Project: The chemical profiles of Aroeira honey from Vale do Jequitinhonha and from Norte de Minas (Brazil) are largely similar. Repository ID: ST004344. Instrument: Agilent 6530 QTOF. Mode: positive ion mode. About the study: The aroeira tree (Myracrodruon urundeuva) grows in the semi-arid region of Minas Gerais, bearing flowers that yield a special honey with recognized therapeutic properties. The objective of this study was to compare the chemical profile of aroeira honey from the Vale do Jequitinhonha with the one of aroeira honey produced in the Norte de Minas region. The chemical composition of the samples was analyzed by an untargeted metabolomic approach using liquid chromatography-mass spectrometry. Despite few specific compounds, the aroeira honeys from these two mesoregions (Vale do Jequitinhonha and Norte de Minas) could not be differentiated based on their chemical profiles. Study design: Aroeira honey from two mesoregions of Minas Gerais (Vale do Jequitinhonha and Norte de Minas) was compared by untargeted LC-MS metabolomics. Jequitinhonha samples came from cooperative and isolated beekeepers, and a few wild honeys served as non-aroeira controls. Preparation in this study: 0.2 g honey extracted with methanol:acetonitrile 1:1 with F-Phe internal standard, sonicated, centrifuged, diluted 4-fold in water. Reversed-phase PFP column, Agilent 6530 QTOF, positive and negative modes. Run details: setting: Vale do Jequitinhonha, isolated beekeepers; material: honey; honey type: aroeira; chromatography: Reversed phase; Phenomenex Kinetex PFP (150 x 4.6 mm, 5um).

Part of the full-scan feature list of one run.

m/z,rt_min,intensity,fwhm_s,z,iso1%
146.081,4.04,9.6e2,5,-,-
134.942,4.05,1.3e3,8,-,-
121.100,4.05,1.1e3,22,-,-
219.048,4.05,1.1e3,14,-,-
244.942,4.06,2.2e3,7,-,-
127.072,4.06,1.2e3,4,-,-
407.116,4.07,1.5e3,11,-,-
137.966,4.07,1.0e3,11,-,-
371.316,4.07,1.0e3,6,-,-
126.948,4.08,1.1e3,19,-,-
109.944,4.09,1.9e3,4,-,-
125.928,4.09,1.1e3,5,-,-
250.085,4.09,9.6e2,3,-,-
122.097,4.10,3.0e3,4,-,-
120.954,4.10,2.1e3,49,-,-
109.101,4.10,1.7e3,6,-,-
245.077,4.10,1.1e3,4,-,-
303.148,4.10,1.0e3,5,-,-
129.058,4.10,1.0e3,8,-,-
149.060,4.11,2.1e3,7,-,-
273.184,4.11,1.6e3,5,-,-
114.948,4.11,1.2e3,13,-,-
151.028,4.11,1.1e3,4,-,-
100.933,4.13,2.4e3,33,-,-
116.931,4.13,1.4e3,8,-,-
365.106,4.15,2.2e3,16,-,-
166.959,4.15,1.7e3,73,-,-
419.316,4.15,1.2e3,49,-,-
382.146,4.15,1.1e3,21,-,-
193.932,4.15,9.8e2,10,-,-
122.053,4.16,1.1e3,10,-,-
152.980,4.17,1.6e3,9,-,-
112.956,4.17,1.4e3,31,-,-
102.945,4.17,1.4e3,15,-,-
113.035,4.18,3.0e3,8,-,-
110.071,4.18,1.8e3,22,-,-
140.986,4.18,1.0e3,13,-,-
267.062,4.18,9.9e2,3,-,-
141.002,4.19,1.1e3,7,-,-
156.981,4.20,2.6e3,8,-,-
429.240,4.21,1.0e3,2,-,-
142.908,4.21,9.5e2,16,-,-
111.045,4.22,1.5e3,27,-,-
316.996,4.22,1.5e3,19,-,-
122.097,4.23,3.2e3,3,-,-
109.944,4.23,1.9e3,4,-,-
125.929,4.23,1.8e3,2,-,-
122.966,4.23,1.7e3,5,-,-
124.039,4.23,1.2e3,4,-,-
315.158,4.24,2.2e3,6,-,-
325.272,4.24,1.1e3,6,-,-
245.081,4.24,9.7e2,5,-,-
924.016,4.25,1.3e3,5,-,-
271.262,4.25,1.2e3,7,-,-
135.081,4.26,1.0e3,14,-,-
223.098,4.26,9.9e2,12,-,-
109.029,4.27,2.3e3,5,-,-
392.288,4.27,1.6e3,6,-,-
229.156,4.28,2.2e3,11,-,-
110.009,4.29,1.7e3,9,-,-
134.943,4.29,1.3e3,5,-,-
265.024,4.30,1.6e3,52,-,-
115.039,4.31,1.4e3,7,-,-
170.996,4.33,1.4e3,20,-,-
125.023,4.33,1.1e3,8,-,-
157.010,4.33,9.8e2,5,-,-
109.944,4.34,2.1e3,3,-,-
382.150,4.34,1.0e3,17,-,-
122.965,4.35,2.1e3,6,-,-
273.184,4.35,1.6e3,12,-,-
125.927,4.35,1.1e3,3,-,-
175.919,4.36,1.2e3,6,-,-
129.055,4.36,1.2e3,27,-,-
174.993,4.37,1.1e3,5,-,-
441.300,4.39,1.3e3,21,-,-
308.112,4.39,1.1e3,8,-,-
216.122,4.39,1.1e3,8,-,-
350.084,4.41,1.0e3,3,-,-
244.944,4.42,1.7e3,5,-,-
193.931,4.42,1.2e3,16,-,-
165.899,4.43,9.8e2,4,-,-
141.003,4.43,1.2e3,27,-,-
394.298,4.43,1.1e3,4,-,-
116.932,4.44,1.6e3,8,-,-
392.288,4.47,1.3e3,17,-,-
126.055,4.47,1.2e3,13,-,-
116.070,4.47,1.0e3,9,-,-
250.088,4.47,9.7e2,6,-,-
441.803,4.48,1.4e3,7,-,-
407.116,4.48,1.3e3,8,-,-
109.944,4.49,2.2e3,6,-,-
111.045,4.49,1.8e3,5,-,-
198.932,4.49,9.5e2,15,-,-
113.964,4.50,3.6e3,4,-,-
122.097,4.50,3.0e3,5,-,-
132.102,4.50,1.6e3,10,-,-
151.031,4.50,1.5e3,2,-,-
158.005,4.50,1.4e3,4,-,-
104.009,4.50,1.2e3,5,-,-
135.080,4.50,1.0e3,4,-,-
124.039,4.50,9.7e2,3,-,-
353.304,4.51,1.2e3,12,-,-
273.186,4.51,1.1e3,7,-,-
339.128,4.52,2.7e3,13,-,-
219.047,4.52,1.0e3,10,-,-
924.012,4.52,9.6e2,12,-,-
107.070,4.53,1.0e3,5,-,-
140.958,4.54,2.0e3,32,-,-
244.941,4.55,1.4e3,5,-,-
441.298,4.55,1.3e3,34,-,-
353.300,4.55,9.9e2,8,-,-
140.960,4.58,1.3e3,9,-,-
122.965,4.58,1.3e3,3,-,-
149.066,4.60,1.4e3,5,-,-
120.907,4.61,1.0e3,8,-,-
114.947,4.61,9.7e2,10,-,-
193.929,4.64,1.3e3,17,-,-
140.957,4.65,2.0e3,27,-,-
419.312,4.65,1.1e3,5,-,-
158.060,4.65,9.9e2,10,-,-
167.034,4.65,1.8e3,36,-,-
175.088,4.65,1.3e3,10,-,-
140.987,4.65,1.2e3,6,-,-
149.063,4.66,1.4e3,3,-,-
300.143,4.66,1.3e3,6,-,-
114.949,4.67,1.1e3,4,-,-
315.159,4.67,1.1e3,29,-,-
119.036,4.67,9.6e2,8,-,-
248.148,4.69,1.3e3,8,-,-
122.054,4.69,1.2e3,9,-,-
137.063,4.70,2.5e3,7,-,-
234.149,4.70,1.3e3,37,-,-
128.951,4.70,3.4e3,55,-,-
441.805,4.70,1.2e3,9,-,-
127.072,4.71,1.6e3,11,-,-
152.979,4.72,1.2e3,7,-,-
109.944,4.72,1.1e3,44,-,-
142.906,4.72,1.1e3,40,-,-
241.944,4.73,2.3e3,34,-,-
414.270,4.73,1.7e3,62,-,-
113.000,4.74,1.1e3,3,-,-
316.995,4.74,9.8e2,9,-,-
298.130,4.75,1.1e3,5,-,-
236.149,4.76,1.1e3,13,-,-
134.942,4.76,9.8e2,12,-,-
382.147,4.76,1.5e3,7,-,-
278.149,4.76,1.0e3,12,-,-
250.089,4.77,1.0e3,15,-,-
280.118,4.78,2.7e3,22,-,-
366.116,4.79,2.6e3,22,-,-
248.152,4.79,1.5e3,7,-,-
345.138,4.80,4.1e3,27,-,-
120.908,4.80,1.0e3,23,-,-
316.138,4.80,9.6e2,12,-,-
326.175,4.81,3.0e3,4,-,-
295.159,4.81,1.5e3,17,-,-
298.129,4.81,1.5e3,13,-,-
105.033,4.81,1.2e3,10,-,-
102.945,4.81,1.1e3,12,-,-
104.108,4.81,9.7e2,9,-,-
309.120,4.83,1.6e3,5,-,-
128.050,4.84,2.0e3,7,-,-
134.893,4.84,1.8e3,23,-,-
308.114,4.85,3.3e3,27,-,-
219.078,4.86,1.5e3,7,-,-
148.040,4.86,1.4e3,9,-,-
328.129,4.87,2.3e3,16,-,-
104.009,4.87,1.1e3,10,-,-
297.243,4.87,1.1e3,4,-,-
255.269,4.87,1.1e3,4,-,-
175.920,4.87,1.1e3,19,-,-
122.061,4.87,9.5e2,4,-,-
114.950,4.88,1.1e3,9,-,-
276.196,4.88,1.0e3,4,-,-
329.172,4.89,1.2e3,7,-,-
297.238,4.89,1.1e3,7,-,-
346.140,4.92,1.2e3,18,-,-
132.102,4.92,2.4e3,10,-,-
137.060,4.92,2.0e3,3,-,-
316.997,4.92,1.1e3,7,-,-
110.070,4.93,1.5e3,13,-,-
367.118,4.93,9.5e2,8,-,-
123.079,4.95,1.6e3,5,-,-
309.119,4.95,1.1e3,7,-,-
166.960,4.96,1.2e3,7,-,-
311.114,4.97,1.6e3,5,-,-
125.929,4.97,1.0e3,10,-,-
204.063,4.97,1.1e3,6,-,-
190.062,4.98,1.5e3,5,-,-
318.005,4.98,1.2e3,4,-,-
183.082,4.98,9.8e2,10,-,-
282.134,4.99,3.4e3,30,-,-
329.086,4.99,3.1e3,8,1,26
180.977,4.99,1.2e3,6,-,-
108.082,4.99,9.9e2,8,-,-
300.145,5.00,2.7e3,30,-,-
109.065,5.00,2.1e3,10,-,-
240.945,5.00,2.0e3,8,-,-
103.055,5.00,1.8e3,7,-,-
220.029,5.00,1.7e3,9,-,-
170.995,5.00,1.3e3,19,-,-
114.067,5.00,1.2e3,5,-,-
118.066,5.01,2.8e3,9,-,-
122.024,5.01,9.6e2,6,-,-
226.046,5.01,9.6e2,8,-,-
365.107,5.02,2.0e3,14,-,-
441.802,5.02,1.2e3,28,-,-
107.050,5.03,3.1e3,8,-,-
329.174,5.03,1.4e3,6,-,-
297.241,5.03,1.2e3,9,-,-
301.193,5.03,1.1e3,7,-,-
194.117,5.03,1.0e3,15,-,-
309.121,5.04,1.0e3,12,-,-
167.034,5.05,1.4e3,16,-,-
122.054,5.05,1.2e3,4,-,-
143.034,5.06,1.4e3,10,-,-
298.127,5.06,1.2e3,6,-,-
149.061,5.07,1.4e3,5,-,-
232.153,5.07,1.2e3,8,-,-
166.959,5.08,1.4e3,16,-,-
230.140,5.08,2.8e3,19,-,-
314.092,5.09,1.4e3,7,-,-
316.136,5.09,1.2e3,10,-,-
140.986,5.09,9.5e2,11,-,-
144.102,5.10,1.4e3,23,-,-
198.933,5.10,9.5e2,13,-,-
258.134,5.11,2.9e3,21,-,-
110.071,5.11,1.4e3,21,-,-
105.032,5.11,9.8e2,6,-,-
248.150,5.12,2.1e3,13,-,-
137.965,5.12,1.7e3,14,-,-
141.959,5.12,1.1e3,27,-,-
234.151,5.12,9.8e2,8,-,-
122.056,5.12,9.8e2,4,-,-
125.025,5.13,1.0e3,10,-,-
250.088,5.14,1.2e3,5,-,-
316.141,5.14,1.2e3,4,-,-
116.931,5.15,1.6e3,3,-,-
241.942,5.16,1.9e3,6,-,-
265.023,5.17,1.7e3,5,-,-
329.172,5.17,1.2e3,4,-,-
175.922,5.17,1.0e3,4,-,-
140.958,5.18,1.9e3,11,-,-
141.002,5.19,1.6e3,24,-,-
234.146,5.19,1.1e3,5,-,-
189.066,5.20,2.3e3,5,-,-
488.175,5.20,1.1e3,11,-,-
165.904,5.20,1.0e3,6,-,-
355.150,5.21,1.0e3,16,-,-
255.270,5.21,1.0e3,4,-,-
126.968,5.22,1.2e3,16,-,-
124.039,5.22,1.1e3,10,-,-
170.997,5.23,1.1e3,8,-,-
198.931,5.23,1.1e3,22,-,-
316.138,5.23,9.5e2,7,-,-
506.187,5.24,2.7e3,15,-,-
150.112,5.24,1.0e3,3,-,-
174.994,5.24,9.8e2,12,-,-
127.071,5.26,1.1e3,16,-,-
143.035,5.26,9.6e2,5,-,-
296.114,5.27,1.5e3,7,-,-
353.304,5.27,1.2e3,9,-,-
315.157,5.27,1.0e3,21,-,-
279.160,5.28,1.9e3,25,-,-
125.928,5.28,9.9e2,4,-,-
150.091,5.29,2.9e3,7,-,-
136.063,5.29,1.4e3,4,-,-
193.930,5.29,9.9e2,19,-,-
130.065,5.30,2.2e3,7,-,-
138.964,5.31,2.1e3,52,-,-
297.241,5.31,1.3e3,8,-,-
161.062,5.32,1.5e3,16,-,-
203.081,5.32,1.3e3,7,-,-
160.076,5.35,1.2e3,8,-,-
148.075,5.35,1.1e3,7,-,-
138.055,5.35,1.1e3,5,-,-
134.942,5.35,9.9e2,9,-,-
158.060,5.36,2.0e3,7,-,-
241.155,5.37,2.5e3,23,-,-
107.069,5.37,1.1e3,12,-,-
259.069,5.39,1.2e3,3,-,-
234.147,5.39,1.1e3,4,-,-
126.969,5.39,9.6e2,5,-,-
170.993,5.40,1.0e3,8,-,-
258.136,5.41,1.1e3,9,-,-
118.064,5.41,1.3e3,7,-,-
259.072,5.42,1.5e3,5,-,-
178.098,5.42,1.5e3,6,-,-
148.040,5.42,1.4e3,6,-,-
219.076,5.42,1.3e3,8,-,-
250.166,5.43,2.9e3,6,-,-
182.997,5.44,1.8e3,5,-,-
149.059,5.44,1.4e3,3,-,-
140.957,5.44,1.4e3,17,-,-
297.236,5.44,1.0e3,4,-,-
128.050,5.45,2.0e3,6,-,-
144.102,5.45,1.3e3,9,-,-
170.999,5.45,1.2e3,10,-,-
129.054,5.45,1.0e3,13,-,-
138.092,5.46,1.5e3,5,-,-
164.987,5.46,1.2e3,3,-,-
103.055,5.46,1.0e3,7,-,-
136.074,5.46,1.0e3,10,-,-
110.071,5.47,1.6e3,30,-,-
126.950,5.48,1.1e3,6,-,-
132.044,5.49,1.7e3,5,-,-
265.024,5.49,1.4e3,23,-,-
243.938,5.49,9.9e2,6,-,-
299.114,5.50,2.5e3,6,1,28
456.208,5.50,1.7e3,12,1,24
175.086,5.50,1.4e3,7,-,-
299.117,5.51,2.8e3,6,1,26
166.960,5.51,1.2e3,4,-,-
194.084,5.51,1.2e3,5,-,-
113.058,5.51,1.0e3,4,-,-
102.128,5.51,2.8e3,23,-,-
255.269,5.51,1.4e3,2,-,-
329.173,5.51,1.2e3,40,-,-
216.122,5.51,1.1e3,5,-,-
412.221,5.53,1.1e3,13,-,-
159.028,5.54,9.5e2,4,-,-
291.071,5.55,1.2e3,5,-,-
109.103,5.55,1.1e3,12,-,-
138.053,5.55,1.0e3,5,-,-
109.029,5.56,1.4e3,17,-,-
315.159,5.56,1.3e3,8,-,-
297.240,5.59,1.3e3,13,-,-
104.011,5.59,1.2e3,8,-,-
102.944,5.59,1.1e3,8,-,-
320.125,5.60,2.7e3,5,-,-
149.061,5.60,1.5e3,7,-,-
194.093,5.60,1.3e3,3,-,-
206.092,5.61,1.3e3,6,-,-
193.930,5.61,1.1e3,14,-,-
236.150,5.61,1.0e3,25,-,-
170.081,5.62,1.2e3,5,-,-
103.054,5.62,1.3e3,6,-,-
170.996,5.62,1.3e3,19,-,-
160.087,5.62,1.1e3,5,-,-
198.930,5.62,9.5e2,7,-,-
320.119,5.63,1.7e3,3,-,-
166.959,5.63,1.4e3,33,-,-
152.981,5.64,1.9e3,8,-,-
315.156,5.64,1.1e3,19,-,-
152.106,5.64,1.0e3,3,-,-
180.102,5.66,2.4e3,6,-,-
118.065,5.66,1.1e3,7,-,-
194.118,5.67,1.7e3,17,-,-
112.956,5.67,1.7e3,65,-,-
216.123,5.67,1.0e3,8,-,-
320.113,5.68,2.5e3,5,-,-
128.049,5.68,1.2e3,7,-,-
229.058,5.70,3.2e3,5,-,-
148.039,5.70,1.2e3,5,-,-
249.085,5.71,1.2e3,5,-,-
175.921,5.71,1.2e3,12,-,-
124.966,5.71,1.0e3,5,-,-
231.077,5.73,3.9e3,6,-,-
130.065,5.73,2.1e3,8,-,-
175.087,5.73,1.5e3,5,-,-
157.077,5.73,9.6e2,6,-,-
122.967,5.73,1.7e3,26,-,-
234.149,5.73,1.3e3,4,-,-
365.107,5.73,1.1e3,6,-,-
351.119,5.74,1.2e3,7,-,-
478.390,5.75,1.2e3,7,-,-
249.089,5.75,1.2e3,6,-,-
297.239,5.76,1.1e3,7,-,-
384.146,5.76,1.1e3,4,-,-
162.111,5.76,9.8e2,6,-,-
135.045,5.77,1.4e3,21,-,-
122.971,5.77,1.3e3,5,-,-
134.942,5.78,1.2e3,9,-,-
140.960,5.78,1.1e3,7,-,-
124.040,5.79,1.2e3,36,-,-
149.059,5.80,1.5e3,8,-,-
104.107,5.80,1.2e3,7,-,-
414.273,5.80,1.0e3,4,-,-
308.113,5.80,9.7e2,5,-,-
141.958,5.81,1.4e3,5,-,-
245.081,5.81,9.6e2,8,-,-
208.137,5.82,1.1e3,3,-,-
133.928,5.83,1.9e3,61,-,-
190.123,5.83,1.8e3,6,-,-
120.081,5.83,1.2e3,6,-,-
127.073,5.83,1.2e3,47,-,-
254.139,5.83,1.1e3,4,-,-
133.066,5.83,9.7e2,5,-,-
299.114,5.84,2.7e3,5,-,-
365.106,5.84,1.8e3,22,-,-
208.132,5.84,1.6e3,4,-,-
122.055,5.84,1.3e3,12,-,-
243.940,5.84,9.5e2,8,-,-
241.104,5.84,2.3e3,6,-,-
419.315,5.84,1.2e3,26,-,-
193.930,5.84,1.1e3,27,-,-
109.101,5.84,1.1e3,8,-,-
290.113,5.85,2.9e3,4,1,28
320.118,5.87,9.7e2,10,-,-
244.942,5.88,1.9e3,48,-,-
